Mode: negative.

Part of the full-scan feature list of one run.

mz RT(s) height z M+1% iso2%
112.985 796 1.2e1 - - -
136.876 796 6.1e1 - - -
486.281 796 3.5e1 - - -
161.869 797 1.1e1 - - -
326.755 798 1.1e1 - - -
138.870 799 3.7e1 - - -
102.945 799 1.6e1 - - -
518.977 799 1.4e1 - - -
144.904 799 1.2e1 - - -
293.181 799 1.9e1 - - -
178.864 800 1.2e1 - - -
164.839 800 1.0e1 - - -
486.286 800 3.1e1 - - -
134.881 801 5.6e1 - - -
161.862 801 1.5e1 - - -
182.855 804 1.5e1 - - -
125.874 804 1.3e1 - - -
162.837 805 3.3e1 - - -
195.817 805 3.1e1 - - -
134.881 805 6.6e1 - - -
325.181 805 2.5e1 - - -
485.281 806 6.8e1 - - -
114.936 807 1.1e1 - - -
195.810 807 3.2e1 - - -
299.264 807 1.1e1 - - -
405.269 808 6.7e1 1 35 -
325.189 808 2.8e1 - - -
197.812 810 3.3e1 - - -
486.299 810 2.2e1 - - -
465.336 811 2.2e1 - - -
125.909 811 1.2e1 - - -
174.826 811 4.9e1 - - -
159.871 811 1.1e1 - - -
405.266 812 8.9e1 - - -
176.830 812 2.4e1 - - -
136.879 813 5.6e1 - - -
161.863 813 1.5e1 - - -
195.813 813 3.0e1 - - -
901.664 814 4.5e1 - - -
321.214 814 1.8e1 - - -
